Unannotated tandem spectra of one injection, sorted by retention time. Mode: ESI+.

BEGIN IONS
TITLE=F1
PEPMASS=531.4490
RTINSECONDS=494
59.9039 44
102.9824 52
119.0810 62
143.1652 44
166.1326 55
177.1620 61
192.8432 43
235.1335 62
255.2188 60
261.1497 113
262.1422 54
262.1538 85
264.1461 43
265.9688 62
273.1481 41
275.1038 61
275.1616 999
276.1688 160
277.1696 54
291.1530 42
330.2439 47
331.1914 58
333.0613 49
357.2823 59
361.7957 61
445.2667 42
447.3462 43
465.3698 48
473.3527 41
475.4143 44
490.3232 47
500.3207 58
528.5341 41
529.3681 60
529.4275 98
END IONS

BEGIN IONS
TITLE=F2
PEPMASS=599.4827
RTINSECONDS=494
115.1110 79
125.0944 66
133.1074 63
155.1405 76
173.1492 162
174.1522 60
179.0678 58
201.1602 63
235.1671 67
239.1942 66
256.1505 60
259.1615 88
317.1730 999
318.1756 350
343.1858 91
343.2181 154
344.2241 97
345.2063 135
347.2218 91
365.1357 110
371.2328 62
386.2516 66
427.3066 85
445.3074 70
475.3406 73
543.3729 82
545.3755 97
573.4014 132
574.4143 61
582.3914 68
596.3975 178
596.4664 68
596.8963 330
597.1201 61
597.4244 85
597.9076 62
END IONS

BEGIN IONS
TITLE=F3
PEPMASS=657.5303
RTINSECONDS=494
105.0734 134
141.0885 130
211.0932 120
212.0898 122
235.0939 125
235.1152 130
238.8007 161
261.1391 269
265.1425 132
313.2807 125
332.2018 130
339.2337 139
345.1661 130
347.2296 130
349.1655 127
349.2059 175
359.1981 134
399.2192 207
400.2234 154
401.2320 999
402.2386 271
403.2539 168
405.2204 122
405.2540 279
417.2287 122
418.2227 132
457.3229 166
469.3755 127
589.3996 147
628.7587 144
642.4299 122
653.9340 122
654.4807 151
654.5376 166
655.4442 204
655.5009 233
END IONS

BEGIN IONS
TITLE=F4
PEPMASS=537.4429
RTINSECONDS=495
103.8641 139
129.9877 123
155.0267 126
184.8831 129
188.9966 126
200.0055 152
207.0951 142
225.1131 132
229.9393 120
241.1111 171
255.1617 129
265.1523 155
265.9698 155
270.9637 126
277.9079 123
279.1524 271
280.2033 123
293.2061 132
297.2652 116
307.6956 116
315.1596 126
323.1312 149
331.2277 181
366.7601 129
369.2093 252
370.2157 126
404.0586 123
414.8259 152
449.7090 129
466.3528 120
471.3636 165
476.3124 145
489.3376 152
509.3102 142
527.3052 126
535.3929 999
END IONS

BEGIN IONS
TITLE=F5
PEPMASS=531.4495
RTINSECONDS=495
105.0673 63
108.0912 51
115.0961 53
123.0830 71
129.9922 51
130.8779 97
132.0910 75
159.1200 82
161.0940 65
185.1211 78
188.1076 65
196.1406 59
238.2480 51
261.1411 59
262.1495 56
273.2402 68
274.8335 56
274.9489 68
275.0412 72
275.1613 999
276.1637 229
277.1521 98
277.1725 53
287.2607 62
295.2185 57
324.2546 53
358.7950 59
360.3184 66
362.9276 63
379.1988 57
403.3633 59
465.3399 51
528.4329 98
529.3856 147
529.4279 72
529.8837 66
END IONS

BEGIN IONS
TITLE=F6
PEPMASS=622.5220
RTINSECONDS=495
105.0673 267
119.0888 323
127.0413 298
147.1143 261
149.0612 329
155.0688 310
163.0763 329
183.1028 335
191.8973 317
205.1167 286
211.0948 341
240.9587 329
253.1044 261
262.1495 273
265.9592 310
281.1227 286
285.9141 372
291.1899 304
301.2142 261
310.3242 348
335.1824 782
341.1667 317
343.2304 292
347.1800 298
369.2549 391
376.0340 317
421.3069 335
489.3525 329
491.4425 292
573.3950 261
578.3300 385
579.3359 379
596.3868 267
619.4473 999
620.4482 695
620.5169 441
END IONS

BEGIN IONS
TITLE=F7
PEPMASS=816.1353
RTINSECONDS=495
814.5707 999
END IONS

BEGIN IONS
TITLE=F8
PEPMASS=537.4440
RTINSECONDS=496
66.0440 127
93.0667 131
136.1349 127
137.1624 131
158.9692 164
188.1503 137
189.1144 161
197.9705 127
201.8690 158
212.1018 167
230.9297 124
269.7347 131
279.1561 127
281.2165 146
283.1670 137
285.1869 200
286.1768 124
293.1758 124
295.1471 140
311.7977 143
314.0419 124
347.8662 137
369.2008 143
379.2767 134
430.3473 124
447.8055 143
466.3491 137
469.5582 170
497.2720 298
498.2820 124
499.2794 127
509.3600 137
509.8181 152
522.3766 170
535.2858 155
535.3947 999
END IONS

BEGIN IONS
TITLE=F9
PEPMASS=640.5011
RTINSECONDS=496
183.1407 305
217.1005 293
257.1161 277
265.9618 677
277.1761 271
294.2118 310
313.2614 327
329.2102 463
333.1884 305
350.2216 259
365.1210 553
383.2104 259
385.2338 401
386.2587 513
411.3725 282
423.3508 277
441.3109 293
465.5293 316
505.3737 259
534.2235 265
535.3686 271
535.4882 259
537.4039 474
575.3648 773
575.4138 457
576.3709 265
576.4493 265
581.4042 316
611.4310 316
636.4530 277
637.4680 999
638.1168 327
638.4390 615
638.4802 542
638.5464 406
638.6173 282
END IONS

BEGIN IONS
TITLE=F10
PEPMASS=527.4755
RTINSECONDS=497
129.9843 422
133.0964 348
138.8162 422
147.1207 311
184.8941 357
189.0543 403
217.0800 394
218.0626 550
232.0279 412
238.1409 403
249.1436 376
252.8770 504
255.1652 449
260.8314 321
264.1337 293
267.1576 376
273.1485 403
273.1728 449
275.1679 641
299.0133 321
300.2042 403
308.3661 311
367.0081 412
367.3361 458
371.2796 458
385.3595 403
396.1517 321
397.2210 321
431.2388 367
476.9382 293
511.3458 376
524.8839 302
525.2735 430
525.4195 999
525.4809 367
525.5858 321
END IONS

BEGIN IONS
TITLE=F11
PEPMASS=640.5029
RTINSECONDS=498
189.0898 352
209.0754 515
216.9188 327
233.0923 377
258.1183 383
275.1074 327
283.2629 421
321.1685 345
329.2369 477
343.2315 352
385.2083 415
385.2369 477
387.2087 452
401.2339 534
511.5481 339
537.3940 924
573.0291 433
577.6462 339
609.4142 321
611.4208 641
636.5272 345
637.4600 917
637.5129 716
637.5436 691
638.4624 999
END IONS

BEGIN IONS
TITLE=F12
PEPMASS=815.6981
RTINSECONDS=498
108.0231 191
217.1503 181
265.1655 194
267.1672 201
298.1576 170
319.1120 187
323.1494 184
386.2365 177
395.2615 211
432.2448 174
447.2901 184
449.3300 273
501.2659 211
511.9934 194
518.4082 201
537.3962 348
559.3287 194
559.3624 204
592.6636 187
633.5042 174
659.4346 177
778.5221 184
779.0493 201
795.8622 201
798.5516 198
801.7894 204
811.5539 238
812.4409 238
813.5671 999
813.7394 170
813.8409 232
813.9557 232
END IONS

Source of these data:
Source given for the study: LapTop
Acquired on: maXis
Study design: 47 runs from 96-well plate positions, measured on a maXis instrument.
Study: LapTop v2
